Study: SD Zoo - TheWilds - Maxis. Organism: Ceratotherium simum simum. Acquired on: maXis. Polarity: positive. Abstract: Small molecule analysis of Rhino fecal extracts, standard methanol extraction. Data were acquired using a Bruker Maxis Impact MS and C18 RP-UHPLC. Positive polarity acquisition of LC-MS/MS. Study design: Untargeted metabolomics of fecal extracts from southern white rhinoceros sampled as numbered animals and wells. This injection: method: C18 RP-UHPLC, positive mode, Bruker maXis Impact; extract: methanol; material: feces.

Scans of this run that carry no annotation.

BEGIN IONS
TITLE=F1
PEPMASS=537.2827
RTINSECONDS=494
123.0821 6
138.0628 5
181.0852 8
209.0781 9
235.1278 8
237.1095 7
251.1324 7
293.1367 9
295.1558 5
299.0642 6
307.1523 6
409.2208 6
437.2891 5
508.2502 8
509.2911 14
535.2656 33
537.2866 100
END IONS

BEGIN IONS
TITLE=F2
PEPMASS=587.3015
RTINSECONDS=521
109.0261 28
123.0401 93
137.0577 30
165.0515 43
179.1026 37
181.0810 98
184.8895 30
197.0771 30
209.0753 37
211.0956 60
221.0786 31
223.0951 35
235.1300 40
237.1097 100
251.0900 41
253.1414 48
255.1205 62
295.1263 33
295.1539 47
309.1947 28
311.1508 33
325.1283 30
327.1363 41
329.1559 44
339.1814 42
459.2650 29
529.3832 33
587.3088 46
END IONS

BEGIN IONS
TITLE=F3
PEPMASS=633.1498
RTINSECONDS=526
123.0433 6
137.0549 7
179.0680 3
181.0809 3
184.8906 3
195.0979 5
197.0839 3
198.0828 4
205.0464 3
209.0768 7
233.1152 3
238.1168 3
255.1192 6
271.1152 5
283.1281 3
295.1566 3
327.1385 4
329.1541 7
355.0757 3
357.0690 4
358.0683 3
369.1861 5
385.1811 5
387.2058 3
389.3006 3
630.3760 3
631.3140 3
633.1509 100
END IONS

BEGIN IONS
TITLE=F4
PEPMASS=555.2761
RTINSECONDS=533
123.0414 15
137.0583 13
139.0740 10
179.0670 11
179.1041 7
181.0823 19
193.0819 11
195.0987 13
197.0792 17
209.0789 8
210.0825 6
221.1169 10
223.0945 14
235.1294 8
237.1111 18
237.1507 7
251.1261 12
283.1124 10
293.1364 10
295.1485 11
295.1850 7
307.1490 11
309.1346 8
309.1661 10
327.1389 8
363.1840 7
553.2900 14
553.3835 100
END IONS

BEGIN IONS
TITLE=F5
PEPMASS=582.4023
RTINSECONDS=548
123.0407 9
177.0894 6
179.0677 3
179.1049 3
181.0841 6
181.1249 3
191.0263 3
195.0630 3
195.1007 4
197.0833 4
205.0832 5
209.0770 8
223.0937 8
237.1080 4
253.1049 3
253.1367 3
255.1224 4
263.1241 3
265.1068 3
277.1414 3
279.1552 3
295.1171 3
295.1515 3
299.1117 3
327.1432 3
327.1791 3
558.0162 3
582.4017 100
END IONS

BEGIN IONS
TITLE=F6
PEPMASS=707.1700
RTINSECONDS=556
123.0422 8
132.9879 3
137.0582 4
179.0674 4
181.0849 5
184.8862 5
193.0830 5
195.0955 4
197.0815 5
209.0795 4
211.0917 5
235.1356 3
237.1071 7
253.1033 3
256.1270 3
267.1214 4
271.1212 4
311.1486 4
329.1581 11
339.1372 3
343.1725 6
359.0212 3
385.1813 4
387.2020 3
423.1969 4
443.2244 6
705.3854 3
707.1691 100
END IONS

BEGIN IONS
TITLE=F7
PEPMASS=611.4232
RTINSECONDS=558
121.0612 4
123.0418 8
137.0567 6
181.0809 4
195.0999 5
209.0807 5
211.0928 3
223.0988 3
235.1313 3
237.1129 8
249.1107 3
251.0897 3
251.1250 4
255.1186 3
265.1049 3
267.1241 3
295.1150 3
295.1577 3
307.1533 3
309.1319 6
311.1487 7
329.1549 4
335.1836 3
381.1905 3
411.1970 3
609.3230 3
609.3990 3
611.4236 100
END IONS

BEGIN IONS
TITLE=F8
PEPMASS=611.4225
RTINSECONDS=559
123.0411 10
137.0570 4
158.9655 2
179.0688 3
181.0848 7
191.0672 3
193.0842 3
195.1013 4
197.0772 8
209.0801 3
235.1234 3
237.1098 6
251.1239 3
253.1073 5
253.1379 3
255.1256 4
263.1302 3
271.1176 3
295.1525 4
307.1506 3
309.1346 4
311.1444 4
313.1646 4
329.1553 3
337.1602 3
353.1926 3
609.3141 4
611.4229 100
END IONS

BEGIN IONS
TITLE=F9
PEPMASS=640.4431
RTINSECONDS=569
123.0422 7
137.0575 2
177.0872 3
181.0841 5
183.0634 2
184.8906 3
193.0839 2
197.0786 3
209.0786 6
211.0945 3
223.0960 5
237.1079 5
239.0861 2
253.1063 2
255.1200 4
265.1099 2
295.1493 3
307.1549 2
311.1515 3
325.1549 2
329.1568 2
337.2029 2
339.1511 2
341.1556 2
381.1647 2
385.1809 2
638.3580 2
640.4432 100
END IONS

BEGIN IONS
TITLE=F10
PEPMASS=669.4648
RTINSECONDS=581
123.0420 12
137.0586 5
179.0648 3
179.1030 3
181.0834 10
193.0840 5
195.1016 6
197.0813 4
209.0818 5
221.1150 3
223.0936 5
235.0998 4
237.1092 12
251.1242 4
253.1028 4
255.1189 9
309.1299 4
313.1591 6
323.1458 6
325.1601 6
327.1399 4
329.1577 7
351.1816 3
353.1956 5
369.1892 7
383.1921 3
385.1850 4
669.4684 100
END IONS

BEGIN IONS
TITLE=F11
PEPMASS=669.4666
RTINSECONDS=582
123.0419 9
137.0570 10
158.9627 4
165.0517 4
181.0838 6
183.0641 4
193.0818 6
195.0967 8
197.0770 6
209.0798 9
211.0924 5
237.1073 8
239.0902 5
251.1247 5
255.1163 4
265.1031 4
267.1226 4
269.1357 4
293.1385 4
295.1497 6
311.1481 4
313.1624 5
329.1568 7
353.1605 4
367.1744 4
383.1667 4
397.1833 4
669.4639 100
END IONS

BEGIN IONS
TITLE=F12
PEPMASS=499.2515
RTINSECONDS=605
121.0625 28
123.0416 100
137.0579 61
158.9632 17
177.0887 43
179.0684 31
181.0827 77
182.0866 16
193.0834 39
195.1005 48
197.0801 47
209.0768 28
211.0943 19
223.0955 30
235.1311 37
237.1088 93
251.1254 41
255.1200 34
267.1191 17
293.1724 23
295.1532 58
309.1642 38
311.1443 15
313.1641 16
325.1635 22
497.2335 17
497.2789 26
499.2512 17
END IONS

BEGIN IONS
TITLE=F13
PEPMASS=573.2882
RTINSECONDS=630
123.0412 100
137.0587 30
179.0693 23
181.0831 59
193.0820 34
195.0997 30
197.0780 41
209.0769 18
223.0945 25
235.1298 22
237.1091 34
239.1233 19
251.1249 22
253.1040 20
253.1403 21
255.1216 43
267.1177 29
269.1372 22
271.1116 21
295.1538 30
309.1704 20
311.1454 26
313.1633 22
323.1455 17
327.1775 20
329.1605 38
571.2788 18
573.2961 26
END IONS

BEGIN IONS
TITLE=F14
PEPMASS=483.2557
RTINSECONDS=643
121.0623 21
123.0419 64
137.0579 24
139.0733 22
163.0732 26
179.0680 51
179.1036 30
181.0841 68
183.0647 24
193.0838 35
195.0988 50
197.0777 30
209.0771 48
221.1133 22
223.0936 43
235.1324 35
237.1087 100
253.1056 23
253.1433 23
255.1220 23
277.1421 23
293.1347 25
293.1715 28
295.1515 77
351.1790 24
353.1950 32
481.2436 41
483.2525 29
END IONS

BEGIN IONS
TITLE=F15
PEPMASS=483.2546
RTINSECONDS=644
121.0623 19
123.0419 90
137.0587 28
163.0733 30
164.0817 18
179.0667 40
181.0843 69
193.0827 26
195.0993 63
197.0785 22
209.0786 45
211.0956 21
221.1145 20
223.0939 37
235.1290 39
237.1104 100
239.0878 31
251.1259 30
253.1037 30
255.1202 30
267.1198 19
277.1397 20
279.1562 19
295.1512 71
351.1760 18
481.2397 32
481.2735 24
483.2588 30
END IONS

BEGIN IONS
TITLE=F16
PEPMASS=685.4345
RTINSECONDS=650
121.0642 2
123.0418 5
137.0582 3
158.9641 2
179.0683 2
181.0828 4
193.0826 2
195.0979 3
197.0776 5
209.0786 3
211.0941 2
216.9226 2
226.9531 2
237.1111 4
255.1217 5
295.1523 3
311.1501 2
323.1478 2
327.1443 2
329.1590 5
341.1539 3
343.1723 2
369.1880 2
381.1819 2
385.1800 3
387.2040 2
683.3528 3
685.4353 100
END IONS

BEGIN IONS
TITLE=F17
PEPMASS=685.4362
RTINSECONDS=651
123.0424 4
137.0566 3
179.0696 1
181.0814 3
193.0835 2
195.0986 2
197.0784 3
209.0809 3
211.0940 3
216.9224 3
223.0953 2
226.9486 2
237.1098 3
251.1236 2
253.1025 2
255.1204 4
283.1181 2
295.1517 3
309.1664 1
311.1499 3
325.1656 2
329.1580 4
341.1577 3
369.1854 3
381.1881 2
383.1988 2
385.1825 3
685.4360 100
END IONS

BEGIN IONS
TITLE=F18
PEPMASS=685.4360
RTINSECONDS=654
123.0420 3
137.0563 1
158.9630 1
179.0687 1
181.0817 1
183.0632 1
193.0850 1
195.0978 1
197.0766 1
209.0787 1
211.0943 1
216.9238 1
223.0973 1
226.9507 1
235.1322 1
237.1094 1
253.1058 1
255.1210 1
295.1498 1
311.1476 1
325.1642 1
329.1571 1
341.1615 1
369.1887 2
383.1711 1
385.1843 1
683.3669 1
685.4359 100
END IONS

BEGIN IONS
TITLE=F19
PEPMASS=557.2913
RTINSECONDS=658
123.0416 100
137.0575 23
179.0673 22
181.0841 65
183.0625 32
195.0978 50
197.0772 43
216.9244 24
223.0956 25
226.9510 44
235.1292 35
237.1089 66
251.1242 27
253.1024 25
253.1388 27
255.1192 25
269.1330 23
293.1389 21
295.1528 42
309.1703 22
311.1474 31
313.1622 25
325.1617 20
329.1578 22
367.2086 21
555.2756 20
555.3134 27
557.2880 34
END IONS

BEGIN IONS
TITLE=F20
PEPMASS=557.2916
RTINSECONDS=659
90.9772 24
123.0420 100
137.0576 39
158.9640 40
179.0689 23
179.1043 25
181.0834 85
195.0998 55
197.0802 42
209.0780 27
211.0937 20
216.9212 19
221.1149 25
223.0939 25
226.9505 35
235.1300 23
237.1098 59
251.1230 25
253.1048 25
253.1404 26
255.1213 46
267.1212 24
295.1499 34
311.1483 29
313.1632 25
351.1818 23
353.1959 23
557.2913 30
END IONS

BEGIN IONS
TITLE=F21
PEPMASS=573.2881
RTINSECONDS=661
123.0418 100
137.0592 45
138.0642 23
179.0669 20
181.0836 65
183.0611 30
193.0845 19
195.0993 42
197.0792 28
209.0792 26
211.0940 27
223.0943 24
235.1303 20
237.1087 64
251.1238 24
253.1055 30
253.1415 40
255.1211 54
267.1210 21
269.1371 27
281.1357 21
295.1518 20
309.1668 22
311.1430 29
325.1642 19
329.1584 51
383.2025 22
573.2932 35
END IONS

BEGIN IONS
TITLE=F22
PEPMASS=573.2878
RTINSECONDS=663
123.0411 100
137.0567 35
165.0537 23
177.0865 17
179.0696 20
181.0818 58
183.0607 18
193.0830 30
195.0996 49
197.0792 36
209.0792 35
211.0938 25
221.1123 17
223.0909 15
237.1082 47
239.1265 23
253.1055 16
253.1420 43
255.1177 46
269.1338 18
295.1498 19
296.1608 21
309.1666 16
311.1487 27
313.1631 16
329.1586 53
369.1841 19
383.2029 27
END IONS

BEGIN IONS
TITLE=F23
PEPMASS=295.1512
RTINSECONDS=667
90.9767 34
123.0415 25
123.0823 4
158.9634 18
163.0725 10
165.0908 8
179.0665 100
180.0730 6
181.0809 8
183.0632 5
195.0993 29
209.0784 6
221.1140 5
223.0934 12
226.9583 5
233.1198 4
235.0927 16
235.1270 15
237.1082 82
238.1136 13
239.1098 5
293.1342 25
293.1726 7
295.1508 40
END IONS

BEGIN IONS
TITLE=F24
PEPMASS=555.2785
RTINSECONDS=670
123.0417 92
137.0578 48
158.9651 24
177.0875 23
179.0685 25
181.0832 96
191.0673 20
193.0825 37
195.0984 27
197.0785 38
209.0771 56
216.9209 25
223.0936 50
235.1304 25
237.1090 100
251.1237 37
253.1091 20
255.1207 41
267.1188 24
277.1410 31
293.1352 20
295.1528 48
307.1524 24
309.1278 21
309.1656 31
311.1450 30
351.1771 21
553.2916 29
END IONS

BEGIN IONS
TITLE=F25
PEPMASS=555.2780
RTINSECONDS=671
123.0413 100
137.0566 61
158.9651 32
177.0892 34
179.0670 42
181.0828 73
193.0833 35
195.0994 59
197.0773 50
207.1005 28
211.0943 30
216.9234 27
223.0941 36
235.1297 34
237.1098 90
239.1235 24
251.1272 35
255.1190 48
267.1237 40
293.1396 27
295.1479 36
309.1645 40
311.1465 27
325.1630 25
369.1902 26
553.2617 34
553.2955 30
555.2773 32
END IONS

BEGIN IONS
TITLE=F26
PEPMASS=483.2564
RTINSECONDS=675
121.0621 24
123.0413 100
137.0580 37
163.0729 22
165.0541 24
177.0883 21
179.0686 24
181.0836 70
193.0838 35
195.0985 36
197.0775 26
209.0789 39
221.1176 18
223.0947 41
235.0935 20
235.1311 45
237.1093 83
251.1261 35
253.1065 20
253.1400 30
255.1209 20
277.1384 18
293.1373 22
295.1514 67
353.1906 22
481.2464 27
481.2664 31
483.2576 38
END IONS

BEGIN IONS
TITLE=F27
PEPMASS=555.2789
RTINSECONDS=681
121.0622 31
123.0422 100
137.0565 47
158.9632 28
165.0527 26
179.0677 22
181.0828 90
193.0822 26
195.0994 57
197.0788 42
209.0795 31
223.0932 30
226.9511 26
235.1328 22
237.1095 51
239.1253 28
251.1269 27
253.1026 29
255.1186 36
269.1335 21
293.1346 26
293.1707 23
295.1514 40
311.1450 22
365.1946 23
367.2116 25
553.2637 31
553.2983 35
END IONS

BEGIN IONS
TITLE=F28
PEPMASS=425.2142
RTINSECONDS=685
123.0417 84
137.0581 29
151.0721 17
163.0732 17
165.0520 24
177.0885 34
179.0686 39
179.1067 30
181.0850 57
183.0634 34
193.0849 31
195.0988 43
209.0754 23
221.1140 21
223.0954 29
235.1297 24
237.1089 100
251.1264 28
255.1196 32
277.1383 23
279.1203 20
293.1352 20
295.1527 49
296.1550 15
365.1579 15
423.2026 24
423.2309 27
425.2109 51
END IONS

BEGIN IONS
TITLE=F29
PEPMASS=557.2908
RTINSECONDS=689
123.0418 100
137.0584 37
177.0876 26
179.0677 39
179.1037 31
181.0839 92
183.0635 29
195.0979 54
197.0776 67
209.0789 32
216.9212 26
223.0913 27
235.1307 24
237.1071 74
251.1243 26
253.1048 31
253.1415 24
255.1196 41
267.1198 34
269.1331 24
293.1728 24
295.1512 50
311.1470 50
325.1631 23
329.1577 24
351.1768 24
555.2788 40
557.2934 32
END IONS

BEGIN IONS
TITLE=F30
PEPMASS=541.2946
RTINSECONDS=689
123.0416 100
137.0579 34
158.9642 20
177.0862 21
179.0682 40
179.1043 26
181.0829 69
193.0833 32
195.0989 67
197.0786 36
207.0993 31
209.0801 44
223.0934 52
235.1290 36
237.1085 76
239.0866 22
251.1244 37
253.1391 24
255.1205 25
267.1188 29
277.1423 25
293.1341 21
295.1520 40
329.1536 19
351.1757 32
409.2218 25
539.2801 27
541.2925 23
END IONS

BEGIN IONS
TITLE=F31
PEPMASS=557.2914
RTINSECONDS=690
123.0422 100
137.0584 65
158.9637 34
165.0517 23
177.0886 23
179.0677 34
181.0839 80
183.0634 23
193.0845 29
195.0992 52
197.0786 57
209.0765 24
211.0945 27
221.1157 24
223.0948 39
235.1276 32
237.1087 86
251.1253 27
253.1417 23
255.1221 56
267.1189 24
293.1707 28
295.1516 57
311.1470 29
313.1637 30
353.1924 23
555.2989 26
557.2948 32
END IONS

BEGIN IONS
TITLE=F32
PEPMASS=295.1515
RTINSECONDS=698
90.9758 40
123.0412 18
137.0563 4
158.9635 13
165.0858 4
179.0674 100
179.0982 5
180.0712 8
181.0797 7
195.0993 14
205.0819 5
207.1004 8
221.1140 6
235.0903 13
235.1286 19
236.0995 6
237.0763 4
237.1083 95
238.1149 10
293.1360 17
293.1707 13
295.1516 23
END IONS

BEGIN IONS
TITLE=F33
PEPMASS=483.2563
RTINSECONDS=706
121.0622 18
123.0413 89
137.0566 24
163.0739 23
177.0896 28
179.0672 37
179.1021 20
181.0838 85
193.0845 38
195.0994 55
197.0788 30
209.0782 46
221.1163 20
223.0939 49
235.1277 23
237.1097 100
251.1247 27
255.1180 33
279.1200 21
279.1583 18
293.1356 20
295.1517 57
311.1459 23
351.1776 19
353.1923 38
481.2467 22
481.2724 19
483.2509 26
END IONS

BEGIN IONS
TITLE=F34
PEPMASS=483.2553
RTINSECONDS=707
121.0617 22
123.0405 71
137.0567 25
163.0732 32
165.0514 30
177.0863 24
179.0669 34
179.1024 26
181.0837 63
183.0630 22
193.0847 30
195.1000 49
197.0778 29
209.0780 39
223.0944 41
235.1313 31
237.1090 100
239.0877 23
251.1249 36
253.1431 23
255.1194 27
265.1024 23
293.1345 24
295.1501 67
351.1779 40
353.1912 28
481.2352 23
483.2550 46
END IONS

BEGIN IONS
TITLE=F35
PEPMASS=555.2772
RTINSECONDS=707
123.0408 100
137.0573 46
163.0723 35
177.0900 34
179.0685 26
179.1034 27
181.0822 93
193.0834 47
195.0989 65
197.0804 28
209.0781 45
211.0941 27
223.0925 30
235.1292 28
237.1100 83
251.1253 33
253.1056 26
255.1209 38
267.1208 26
295.1518 54
307.1507 27
309.1308 25
309.1650 29
311.1461 44
351.1769 26
365.1898 25
553.2747 30
555.2739 29
END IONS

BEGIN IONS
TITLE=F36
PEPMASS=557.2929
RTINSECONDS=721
123.0417 84
137.0578 36
163.0724 24
177.0881 27
179.0691 23
181.0845 100
183.0627 26
193.0835 25
195.0991 56
197.0773 52
209.0774 28
211.0923 26
221.1152 23
223.0904 28
226.9506 35
235.1288 25
237.1108 74
239.0855 25
251.1255 28
253.1052 40
253.1389 33
255.1194 47
295.1508 82
311.1461 33
313.1625 33
329.1567 23
555.2823 22
557.2926 34
END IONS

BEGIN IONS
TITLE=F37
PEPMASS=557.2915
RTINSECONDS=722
123.0413 97
137.0567 46
158.9625 33
163.0744 33
177.0886 29
179.0675 28
181.0829 100
193.0830 42
195.0995 61
197.0789 47
209.0771 49
211.0948 31
216.9215 28
223.0961 47
226.9513 25
235.1298 28
237.1097 87
251.1214 34
253.1046 27
253.1418 32
255.1206 54
269.1364 25
293.1738 27
295.1502 51
313.1609 29
367.2127 34
555.2722 31
557.2989 31
END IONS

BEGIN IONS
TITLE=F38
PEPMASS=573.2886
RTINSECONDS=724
123.0414 83
137.0567 35
165.0527 19
177.0877 20
179.1026 18
181.0833 100
183.0639 20
193.0839 31
195.0988 49
197.0787 59
209.0771 42
211.0934 34
223.0956 32
235.1316 21
237.1101 44
239.1203 25
253.1072 18
253.1400 44
255.1226 41
269.1350 20
295.1521 39
311.1471 22
313.1569 21
327.1389 23
329.1556 47
571.2700 17
571.3120 26
573.2913 33
END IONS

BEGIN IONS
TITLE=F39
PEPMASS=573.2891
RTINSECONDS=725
121.0641 21
123.0422 90
137.0582 45
179.1020 22
181.0831 100
183.0615 19
193.0839 18
195.0996 58
197.0779 35
209.0794 30
211.0956 21
223.0951 36
235.1318 25
237.1098 63
253.1043 27
253.1409 23
255.1213 52
267.1241 31
269.1354 20
283.1157 28
295.1535 37
311.1453 33
313.1603 28
325.1601 25
329.1553 31
383.2036 35
571.2699 27
571.3002 25
END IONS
